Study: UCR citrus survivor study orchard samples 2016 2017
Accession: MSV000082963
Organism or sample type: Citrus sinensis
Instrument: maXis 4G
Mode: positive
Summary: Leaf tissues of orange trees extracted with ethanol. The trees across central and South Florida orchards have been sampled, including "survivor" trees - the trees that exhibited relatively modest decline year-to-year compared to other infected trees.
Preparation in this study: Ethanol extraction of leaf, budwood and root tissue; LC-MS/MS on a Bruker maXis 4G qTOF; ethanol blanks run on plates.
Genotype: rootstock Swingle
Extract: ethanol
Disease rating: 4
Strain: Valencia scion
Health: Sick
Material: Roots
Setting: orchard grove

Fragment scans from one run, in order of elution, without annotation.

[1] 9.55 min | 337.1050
mz = [155.038, 191.056, 256.906, 270.061, 273.050, 308.898, 310.068, 313.198, 316.793, 337.109]
intensity = [655, 627, 627, 598, 769, 798, 712, 712, 712, 9999]

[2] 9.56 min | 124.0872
mz = [121.965, 124.087]
intensity = [430, 9999]

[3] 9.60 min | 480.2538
mz = [181.090, 184.115, 196.112, 197.116, 213.054, 252.174, 253.177, 424.192, 425.200, 480.257]
intensity = [2834, 1703, 6118, 1608, 1738, 9999, 2357, 6450, 2036, 5297]

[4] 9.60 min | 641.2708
mz = [203.028, 203.070, 257.078, 259.099, 299.131, 313.145, 381.208, 573.210, 625.290, 641.273]
intensity = [1650, 3967, 4602, 2348, 2317, 9999, 3967, 2888, 2253, 6601]

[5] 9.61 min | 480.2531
mz = [182.094, 184.110, 196.111, 197.119, 252.175, 253.178, 318.224, 424.191, 425.197, 480.251]
intensity = [1017, 970, 2578, 1131, 9999, 1691, 673, 4108, 976, 4235]

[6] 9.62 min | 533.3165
mz = [195.104, 220.113, 234.128, 235.135, 236.138, 250.159, 251.162]
intensity = [255, 883, 624, 1523, 209, 9999, 1544]

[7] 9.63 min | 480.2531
mz = [168.082, 181.087, 182.094, 196.113, 251.074, 252.174, 311.132, 318.216, 424.195, 480.248]
intensity = [1621, 1758, 2534, 3857, 1804, 9999, 2466, 1553, 3857, 4223]

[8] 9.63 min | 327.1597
mz = [239.070, 240.075, 241.053, 241.084, 259.105, 271.092, 272.098, 285.113, 297.114, 327.157]
intensity = [1082, 732, 798, 492, 492, 1891, 655, 1322, 2295, 9999]

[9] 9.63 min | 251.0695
mz = [83.086, 172.185, 182.094, 218.102, 219.099, 220.113, 226.961, 234.126, 235.140, 249.168]
intensity = [2144, 3096, 2144, 3493, 2620, 9999, 2301, 8489, 7698, 2144]

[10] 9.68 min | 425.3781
mz = [83.083, 135.116, 161.138, 181.086, 241.191, 269.230, 282.252, 407.378, 408.377, 425.374]
intensity = [2239, 2588, 2090, 2438, 3235, 4775, 2040, 3681, 3581, 9999]

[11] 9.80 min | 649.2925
mz = [266.155, 280.170, 310.107, 310.176, 324.086, 338.104, 339.110, 340.120, 420.148, 649.296]
intensity = [640, 832, 801, 693, 925, 2541, 1363, 2605, 2196, 9999]

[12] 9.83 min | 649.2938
mz = [226.951, 229.089, 280.173, 324.081, 338.103, 340.117, 420.146, 421.146, 603.246, 649.291]
intensity = [564, 548, 717, 580, 1354, 2313, 918, 862, 782, 9999]

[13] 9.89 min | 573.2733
mz = [220.114, 234.130, 235.134, 236.143, 250.159, 251.161, 294.075, 308.087, 324.126, 573.265]
intensity = [661, 889, 1526, 488, 9999, 1817, 661, 1149, 1857, 1455]

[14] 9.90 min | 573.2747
mz = [86.097, 220.115, 234.126, 235.132, 250.160, 251.164, 308.094, 316.205, 324.127, 573.278]
intensity = [558, 643, 1147, 1280, 9999, 837, 862, 485, 910, 716]

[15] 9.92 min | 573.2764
mz = [86.096, 220.105, 227.179, 235.133, 250.159, 251.163, 324.120, 341.263, 518.862, 573.276]
intensity = [3344, 969, 871, 2091, 9999, 2135, 1078, 751, 1907, 741]

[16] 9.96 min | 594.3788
mz = [203.069, 245.082, 252.176, 337.229, 345.206, 461.226, 523.838, 533.253, 580.389, 594.374]
intensity = [441, 414, 378, 495, 378, 369, 531, 819, 954, 9999]

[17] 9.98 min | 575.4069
mz = [86.097, 250.158, 251.162, 308.088, 316.207, 324.123, 324.230, 340.266, 349.141, 519.370]
intensity = [6611, 9999, 3474, 2033, 2993, 2345, 2005, 2795, 2457, 2429]

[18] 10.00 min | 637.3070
mz = [141.069, 239.047, 254.116, 337.022, 338.025, 393.085, 525.180, 581.245, 582.246, 637.307]
intensity = [612, 565, 898, 2153, 682, 1766, 1402, 7055, 2641, 9999]

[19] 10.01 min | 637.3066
mz = [254.113, 337.021, 355.033, 392.995, 393.085, 396.251, 525.184, 581.244, 582.242, 637.308]
intensity = [921, 2546, 776, 715, 1770, 776, 2436, 5175, 1625, 9999]

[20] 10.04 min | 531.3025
mz = [196.116, 220.112, 235.136, 250.160, 251.160, 252.174, 387.189, 443.246, 444.250, 531.299]
intensity = [1920, 1800, 2320, 9999, 1780, 3659, 3820, 2981, 1400, 4938]

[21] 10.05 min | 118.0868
mz = [113.024, 118.086]
intensity = [818, 9999]

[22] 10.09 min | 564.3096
mz = [183.106, 184.111, 229.085, 271.097, 287.126, 313.144, 314.148, 454.236, 494.234, 564.315]
intensity = [2993, 2165, 2401, 2165, 2756, 9369, 3110, 2047, 2795, 9999]

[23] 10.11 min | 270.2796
mz = [85.102, 96.082, 115.962, 188.925, 196.056, 210.901, 228.098, 251.197, 257.070, 270.281]
intensity = [1346, 434, 502, 479, 434, 434, 845, 616, 799, 9999]

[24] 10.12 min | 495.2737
mz = [83.088, 182.109, 185.132, 187.150, 205.055, 223.151, 347.199, 375.198, 393.205, 495.270]
intensity = [1495, 1209, 1352, 3361, 1413, 1311, 1434, 1352, 2418, 9999]

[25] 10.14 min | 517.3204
mz = [197.114, 220.110, 234.129, 235.135, 236.139, 250.159, 251.161, 252.171, 499.305, 517.322]
intensity = [260, 1008, 1235, 1306, 217, 9999, 2009, 227, 277, 812]

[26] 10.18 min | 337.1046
mz = [85.103, 181.011, 193.129, 200.896, 203.880, 236.052, 267.158, 335.226, 335.328, 337.108]
intensity = [936, 1069, 722, 936, 775, 802, 856, 1016, 909, 9999]

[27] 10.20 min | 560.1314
mz = [223.063, 224.064, 300.059, 301.065, 302.068, 357.069, 372.101, 373.102, 374.104, 560.132]
intensity = [696, 585, 797, 628, 568, 636, 1111, 882, 1086, 9999]

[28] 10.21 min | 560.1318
mz = [223.064, 225.055, 226.046, 227.047, 300.063, 357.066, 358.067, 373.101, 374.101, 560.133]
intensity = [710, 611, 555, 508, 480, 524, 488, 722, 1301, 9999]

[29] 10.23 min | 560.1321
mz = [223.064, 224.066, 225.062, 227.041, 358.072, 372.098, 373.099, 374.101, 375.095, 560.132]
intensity = [429, 570, 642, 519, 570, 466, 595, 654, 501, 9999]

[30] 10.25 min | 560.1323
mz = [224.064, 225.039, 225.064, 227.037, 228.043, 301.058, 358.079, 373.098, 374.094, 560.136]
intensity = [758, 597, 918, 861, 620, 632, 746, 1619, 677, 9999]

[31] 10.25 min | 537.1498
mz = [223.063, 224.069, 225.042, 252.175, 285.015, 299.062, 355.069, 356.074, 371.104, 373.097]
intensity = [2732, 1656, 2937, 9999, 5029, 2878, 5844, 1744, 6772, 2325]

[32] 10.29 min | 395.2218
mz = [143.089, 162.921, 293.116, 323.161, 327.156, 339.160, 353.292, 365.176, 367.201, 395.222]
intensity = [1078, 899, 1124, 1146, 1078, 1078, 1169, 1034, 1932, 9999]

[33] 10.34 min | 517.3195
mz = [196.117, 220.114, 221.119, 222.125, 234.131, 235.137, 250.087, 250.115, 250.159, 251.161]
intensity = [508, 792, 422, 775, 1111, 1361, 870, 534, 9999, 2049]

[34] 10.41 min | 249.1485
mz = [81.071, 95.091, 123.119, 135.970, 145.968, 187.002, 188.003, 190.000, 215.131, 235.962]
intensity = [1761, 1949, 4340, 2893, 1887, 5786, 2705, 9999, 2484, 1824]

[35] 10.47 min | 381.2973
mz = [96.090, 121.030, 133.985, 184.867, 184.892, 270.803, 313.138, 333.874, 376.013, 381.301]
intensity = [1111, 1763, 996, 958, 958, 1111, 4790, 1111, 1226, 9999]

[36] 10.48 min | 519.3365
mz = [168.080, 173.978, 184.110, 196.113, 245.137, 252.176, 253.178, 316.208, 475.321, 519.334]
intensity = [851, 677, 832, 2998, 677, 9999, 3442, 657, 657, 754]

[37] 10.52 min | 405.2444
mz = [141.071, 163.104, 213.060, 226.064, 227.070, 228.078, 243.102, 283.139, 403.182, 405.244]
intensity = [402, 412, 782, 444, 381, 444, 4787, 560, 454, 9999]

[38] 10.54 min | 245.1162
mz = [81.072, 175.036, 177.059, 189.056, 190.056, 199.927, 221.123, 227.211, 228.894, 245.118]
intensity = [1059, 720, 932, 7670, 763, 1483, 763, 805, 763, 9999]

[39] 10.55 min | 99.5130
mz = [74.938, 88.001, 88.047, 97.009]
intensity = [2262, 3452, 3215, 9999]

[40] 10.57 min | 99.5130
mz = [88.006, 97.007, 98.011, 99.511]
intensity = [9999, 8349, 5463, 7319]

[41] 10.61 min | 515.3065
mz = [196.110, 215.077, 220.114, 234.125, 235.136, 236.143, 250.161, 251.144, 447.285, 515.302]
intensity = [1025, 565, 1036, 871, 848, 1225, 9999, 554, 765, 883]

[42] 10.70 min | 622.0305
mz = [243.192, 248.913, 310.112, 352.943, 484.697, 540.008, 593.823, 619.100, 619.444, 622.026]
intensity = [737, 1027, 947, 1316, 947, 1368, 1000, 1079, 816, 9999]

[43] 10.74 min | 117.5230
mz = [76.933, 88.004, 112.955, 115.967]
intensity = [9999, 7999, 5333, 6999]

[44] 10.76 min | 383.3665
mz = [97.118, 100.073, 147.118, 161.132, 216.930, 247.245, 271.095, 282.867, 313.142, 383.370]
intensity = [2208, 3247, 3766, 4546, 2077, 3050, 2856, 2012, 7661, 9999]

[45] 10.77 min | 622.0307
mz = [196.125, 248.974, 268.984, 290.923, 477.997, 540.024, 558.010, 585.414, 619.116, 622.032]
intensity = [1144, 899, 1008, 1362, 1280, 1581, 1226, 1880, 790, 9999]

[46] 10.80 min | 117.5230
mz = [74.936, 76.934, 115.959]
intensity = [4501, 9999, 2999]

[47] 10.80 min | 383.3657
mz = [159.042, 171.136, 199.131, 220.112, 231.902, 254.184, 257.083, 313.144, 314.141, 330.878]
intensity = [1829, 1771, 1829, 2514, 1771, 1771, 6059, 9999, 3257, 2228]

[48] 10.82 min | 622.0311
mz = [243.102, 245.941, 269.165, 288.928, 300.114, 540.010, 558.015, 579.315, 580.656, 622.029]
intensity = [723, 775, 878, 723, 1059, 1137, 723, 853, 827, 9999]

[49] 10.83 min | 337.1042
mz = [136.125, 221.229, 249.036, 268.269, 290.854, 293.069, 308.924, 333.850, 335.219, 337.103]
intensity = [657, 620, 1350, 912, 1131, 657, 1131, 767, 1277, 9999]

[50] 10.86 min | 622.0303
mz = [186.950, 255.044, 267.939, 273.149, 345.243, 393.988, 448.991, 540.012, 591.561, 622.027]
intensity = [711, 956, 857, 760, 1177, 1299, 857, 1250, 784, 9999]

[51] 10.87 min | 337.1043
mz = [106.041, 235.899, 237.009, 299.130, 299.176, 308.854, 308.901, 312.836, 335.184, 337.101]
intensity = [1488, 976, 2140, 1488, 1442, 1070, 1023, 1256, 1023, 9999]

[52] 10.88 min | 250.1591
mz = [121.094, 157.098, 193.091, 205.084, 219.093, 220.110, 229.860, 234.123, 235.134, 236.142]
intensity = [2666, 3237, 2666, 4000, 2285, 3429, 2285, 7333, 9999, 2285]

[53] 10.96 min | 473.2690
mz = [257.081, 258.086, 259.099, 271.101, 313.144, 314.146, 417.165, 417.210, 430.870, 473.270]
intensity = [987, 1173, 1573, 2213, 9999, 1040, 1040, 2400, 1147, 6264]

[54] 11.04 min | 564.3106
mz = [241.086, 313.143, 325.145, 326.151, 339.160, 381.130, 381.161, 381.208, 382.210, 564.310]
intensity = [594, 677, 2915, 580, 1492, 622, 829, 9999, 2251, 5937]

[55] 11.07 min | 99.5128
mz = [78.999, 88.005, 97.011, 98.009]
intensity = [1882, 5825, 9999, 4587]

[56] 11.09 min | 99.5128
mz = [88.006, 89.002, 96.015, 97.009, 98.007]
intensity = [3403, 1809, 3086, 9999, 3191]

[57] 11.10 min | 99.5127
mz = [88.006, 91.012, 97.010, 99.514]
intensity = [5693, 1256, 9999, 1031]

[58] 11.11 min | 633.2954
mz = [248.146, 250.158, 310.075, 310.106, 338.101, 339.104, 340.120, 587.253, 588.258, 633.296]
intensity = [949, 2878, 768, 3403, 6572, 1145, 1106, 8056, 3733, 9999]

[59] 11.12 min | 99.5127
mz = [74.940, 88.003, 89.002, 97.009, 98.007]
intensity = [1142, 4094, 1732, 9999, 1142]

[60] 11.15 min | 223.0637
mz = [123.092, 158.974, 171.028, 196.974, 200.973, 202.975, 206.111, 207.027, 209.019, 223.063]
intensity = [1057, 1101, 969, 837, 2863, 1233, 1233, 969, 881, 9999]

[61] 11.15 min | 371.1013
mz = [128.061, 267.000, 283.033, 285.010, 286.013, 299.064, 355.069, 356.064, 357.064, 371.103]
intensity = [1531, 2632, 1770, 5932, 5454, 3635, 9999, 2727, 2822, 3061]

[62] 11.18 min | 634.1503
mz = [250.157, 310.107, 338.103, 372.099, 373.097, 374.093, 587.252, 589.269, 590.280, 634.149]
intensity = [952, 1836, 5058, 1124, 1034, 1244, 1821, 3431, 892, 9999]

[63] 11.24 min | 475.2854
mz = [149.134, 215.078, 245.078, 257.083, 259.102, 271.097, 313.143, 314.143, 419.220, 475.287]
intensity = [597, 640, 693, 2250, 1822, 608, 9999, 853, 1567, 7485]

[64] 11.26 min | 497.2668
mz = [125.126, 183.042, 199.066, 226.950, 250.158, 335.141, 421.196, 465.119, 495.570, 497.268]
intensity = [216, 188, 188, 188, 1119, 417, 257, 216, 313, 9999]

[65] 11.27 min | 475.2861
mz = [257.082, 259.098, 271.098, 273.112, 311.127, 313.144, 314.146, 315.154, 419.224, 475.284]
intensity = [1341, 1257, 821, 790, 748, 9999, 2048, 696, 1621, 8681]

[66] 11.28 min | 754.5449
mz = [184.075, 212.117, 443.231, 464.996, 498.266, 500.322, 736.403, 751.527, 752.432, 754.547]
intensity = [270, 203, 154, 159, 203, 203, 188, 222, 188, 9999]

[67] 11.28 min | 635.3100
mz = [250.156, 251.166, 310.076, 310.109, 338.104, 339.104, 587.252, 589.270, 590.281, 633.303]
intensity = [1827, 1759, 1965, 5312, 9999, 2724, 3552, 9760, 1897, 3654]

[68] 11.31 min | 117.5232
mz = [76.933, 105.022, 110.944]
intensity = [9460, 9999, 4593]

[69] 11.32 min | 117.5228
mz = [103.956]
intensity = [9999]

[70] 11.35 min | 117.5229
mz = [76.936, 97.010, 102.949]
intensity = [5159, 9999, 7740]

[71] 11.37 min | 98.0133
mz = [88.005]
intensity = [9999]

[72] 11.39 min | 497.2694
mz = [133.975, 265.817, 284.149, 285.827, 298.161, 335.126, 371.187, 394.275, 478.692, 497.268]
intensity = [414, 368, 568, 506, 491, 767, 506, 399, 460, 9999]

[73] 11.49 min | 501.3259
mz = [220.114, 221.117, 234.129, 235.136, 236.137, 250.158, 251.160, 252.165, 318.228, 501.322]
intensity = [773, 259, 727, 1112, 372, 9999, 2021, 236, 232, 312]

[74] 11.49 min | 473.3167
mz = [235.889, 248.998, 249.068, 305.128, 306.125, 361.193, 362.200, 417.264, 418.267, 473.316]
intensity = [889, 587, 3774, 1946, 654, 9999, 2047, 3137, 1174, 6157]

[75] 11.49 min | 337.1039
mz = [85.102, 215.865, 241.050, 279.085, 296.334, 299.289, 305.370, 321.314, 335.167, 337.105]
intensity = [685, 774, 685, 833, 982, 804, 952, 1994, 1131, 9999]

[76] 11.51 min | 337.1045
mz = [139.108, 153.115, 234.229, 261.918, 281.067, 307.099, 310.070, 321.317, 335.178, 337.103]
intensity = [1159, 987, 1159, 1288, 987, 1030, 987, 1030, 987, 9999]

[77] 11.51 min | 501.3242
mz = [180.087, 220.117, 235.136, 247.924, 250.161, 251.157, 330.203, 455.291, 498.304, 499.320]
intensity = [837, 2690, 2157, 812, 9999, 2488, 863, 837, 1167, 1472]

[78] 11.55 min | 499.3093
mz = [203.133, 217.095, 234.130, 249.717, 250.158, 251.157, 302.193, 377.204, 497.295, 499.305]
intensity = [1039, 1011, 4240, 899, 9999, 1826, 1152, 955, 2500, 1770]

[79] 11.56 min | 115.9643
mz = [74.939, 92.950, 110.956, 115.964]
intensity = [4223, 969, 930, 9999]

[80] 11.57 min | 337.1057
mz = [82.946, 86.063, 125.080, 234.885, 272.869, 295.145, 296.168, 319.252, 325.103, 337.107]
intensity = [657, 925, 835, 1015, 776, 746, 716, 865, 806, 9999]

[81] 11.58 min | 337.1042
mz = [100.108, 187.890, 230.878, 237.896, 239.234, 294.939, 311.136, 335.123, 335.244, 337.103]
intensity = [684, 684, 684, 1141, 837, 532, 798, 1216, 723, 9999]

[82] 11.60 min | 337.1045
mz = [91.053, 109.104, 156.890, 230.870, 252.910, 276.173, 290.877, 308.904, 310.111, 337.106]
intensity = [457, 1250, 488, 823, 732, 823, 518, 1067, 457, 9999]

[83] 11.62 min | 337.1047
mz = [97.100, 117.963, 185.198, 192.016, 206.957, 230.880, 291.904, 298.878, 335.119, 337.106]
intensity = [769, 989, 1282, 769, 659, 696, 806, 622, 769, 9999]

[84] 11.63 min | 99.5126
mz = [88.006, 94.948, 97.010, 97.117, 98.009]
intensity = [1919, 480, 9999, 720, 1199]

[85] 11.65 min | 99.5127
mz = [74.936, 79.000, 88.006, 97.010, 97.054]
intensity = [900, 900, 1142, 9999, 1107]

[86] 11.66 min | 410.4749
mz = [85.029, 97.025, 145.043, 181.783, 232.039, 299.152, 323.059, 388.238, 396.744, 410.475]
intensity = [887, 580, 598, 724, 489, 471, 525, 616, 1467, 9999]

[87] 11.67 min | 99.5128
mz = [88.007, 96.011, 97.010, 99.512]
intensity = [2264, 2452, 9999, 9716]

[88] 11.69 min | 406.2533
mz = [85.026, 145.048, 223.096, 252.043, 385.743, 386.739, 394.744, 395.743, 396.251, 404.744]
intensity = [2644, 3430, 2025, 1942, 9999, 5371, 6445, 3801, 2438, 2066]

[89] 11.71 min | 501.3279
mz = [168.081, 220.111, 221.119, 234.129, 235.138, 236.141, 250.158, 251.161, 253.176, 501.330]
intensity = [561, 818, 389, 429, 1504, 640, 9999, 1688, 396, 435]

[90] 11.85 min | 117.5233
mz = [76.931, 94.925, 94.946, 96.046, 113.965]
intensity = [9999, 5332, 7666, 9333, 8997]

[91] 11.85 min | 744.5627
mz = [244.229, 294.311, 306.314, 324.328, 550.522, 551.523, 568.528, 569.536, 575.518, 744.556]
intensity = [1675, 1002, 1839, 1404, 9999, 2617, 7875, 4270, 1120, 5024]

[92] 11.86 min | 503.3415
mz = [181.091, 196.112, 197.118, 216.929, 237.146, 252.175, 253.178, 254.180, 292.227, 360.759]
intensity = [523, 1243, 654, 414, 676, 9999, 1505, 512, 382, 447]

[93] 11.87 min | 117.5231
mz = [76.932, 104.936]
intensity = [9999, 8112]

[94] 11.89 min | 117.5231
mz = [76.933, 92.945, 93.946, 94.940, 95.015, 107.019]
intensity = [9999, 5275, 6941, 6389, 9721, 6662]

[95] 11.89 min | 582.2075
mz = [167.051, 223.060, 225.042, 299.061, 300.063, 344.979, 355.071, 371.108, 519.138, 520.138]
intensity = [4580, 5322, 3794, 9999, 5322, 5864, 4531, 5468, 4826, 4433]

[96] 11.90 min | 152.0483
mz = [109.079, 110.073, 112.050, 121.021, 124.064, 133.077, 136.079, 152.048]
intensity = [4560, 1930, 2806, 4737, 3158, 4035, 5087, 9999]

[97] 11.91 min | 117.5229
mz = [76.933, 92.946, 94.943]
intensity = [9999, 9642, 8571]

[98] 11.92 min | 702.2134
mz = [223.064, 225.046, 285.010, 299.063, 355.069, 359.029, 371.100, 372.102, 429.086, 445.120]
intensity = [4011, 4643, 4943, 7797, 8354, 5356, 9999, 2446, 2439, 4643]

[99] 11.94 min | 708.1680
mz = [299.068, 300.062, 301.059, 356.070, 357.066, 371.100, 373.099, 374.101, 431.090, 708.169]
intensity = [865, 677, 769, 710, 957, 568, 953, 736, 602, 9999]

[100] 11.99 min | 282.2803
mz = [83.083, 95.084, 114.095, 158.958, 165.130, 240.260, 259.913, 261.894, 279.905, 282.281]
intensity = [1361, 1409, 1503, 1597, 1315, 1503, 1455, 5117, 2956, 9999]

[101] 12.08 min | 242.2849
mz = [85.102, 127.143, 173.063, 175.039, 187.107, 200.067, 220.025, 230.876, 235.870, 242.286]
intensity = [1174, 1455, 1174, 1221, 1455, 1783, 1127, 986, 1221, 9999]

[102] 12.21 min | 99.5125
mz = [88.506, 90.413, 97.009, 97.514, 99.513]
intensity = [1931, 1517, 3447, 1793, 9999]

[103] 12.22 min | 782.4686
mz = [184.075, 235.136, 250.158, 251.163, 252.177, 339.297, 499.315, 500.313, 617.514, 782.467]
intensity = [921, 564, 9999, 2629, 570, 558, 848, 794, 618, 1412]

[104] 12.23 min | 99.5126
mz = [79.000, 88.004, 97.009]
intensity = [1028, 4299, 9999]

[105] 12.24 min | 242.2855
mz = [90.978, 122.059, 142.159, 161.060, 172.087, 188.044, 189.061, 213.987, 228.895, 242.282]
intensity = [1124, 843, 923, 1004, 964, 964, 2169, 964, 1044, 9999]

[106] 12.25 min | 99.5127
mz = [88.006, 88.026, 97.010, 97.128, 98.009]
intensity = [3393, 2156, 9999, 1467, 1972]

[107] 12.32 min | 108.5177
mz = [88.005, 92.048, 98.014]
intensity = [8547, 3818, 9999]

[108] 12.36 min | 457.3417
mz = [116.991, 120.965, 158.962, 233.094, 251.108, 263.889, 284.813, 345.227, 346.221, 457.345]
intensity = [909, 2617, 992, 1405, 1708, 909, 1047, 3029, 1074, 9999]

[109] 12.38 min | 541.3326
mz = [262.258, 269.088, 325.141, 339.156, 345.231, 381.132, 381.207, 382.212, 538.559, 541.333]
intensity = [640, 810, 2119, 825, 540, 555, 9486, 3740, 626, 9999]

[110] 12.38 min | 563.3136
mz = [234.125, 299.305, 403.190, 404.198, 447.657, 472.723, 494.139, 500.511, 560.314, 563.317]
intensity = [542, 542, 4624, 1238, 542, 580, 735, 657, 619, 9999]

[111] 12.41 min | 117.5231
mz = [77.936, 80.939, 93.949, 115.962]
intensity = [5384, 2115, 9999, 3846]

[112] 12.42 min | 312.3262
mz = [123.118, 162.908, 200.078, 209.112, 245.970, 252.920, 268.298, 271.100, 310.315, 312.326]
intensity = [774, 774, 739, 810, 1127, 810, 1162, 810, 3310, 9999]

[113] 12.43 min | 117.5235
mz = [85.040, 93.953, 103.951, 106.950, 115.964]
intensity = [9999, 6127, 5806, 6772, 5806]

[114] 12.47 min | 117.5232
mz = [94.943, 112.951]
intensity = [7861, 9999]

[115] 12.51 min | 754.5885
mz = [227.204, 276.267, 280.263, 294.282, 538.503, 574.518, 575.526, 736.577, 737.582, 752.522]
intensity = [2119, 7489, 4655, 2119, 2268, 9999, 3432, 9579, 6386, 2597]

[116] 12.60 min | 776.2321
mz = [223.065, 225.045, 285.013, 299.064, 355.068, 359.030, 371.102, 372.102, 429.091, 445.120]
intensity = [4553, 4304, 4963, 7519, 9750, 4370, 9999, 4250, 3689, 6352]

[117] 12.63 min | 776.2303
mz = [223.064, 297.080, 299.062, 355.071, 356.071, 359.028, 371.103, 372.102, 373.104, 445.111]
intensity = [4790, 3142, 5429, 7294, 3300, 4650, 9999, 4711, 3161, 3498]

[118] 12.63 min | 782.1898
mz = [225.045, 285.006, 299.061, 355.064, 357.078, 371.101, 373.091, 373.118, 446.117, 782.189]
intensity = [1526, 2586, 1713, 1775, 1745, 1526, 1932, 1745, 1775, 9999]
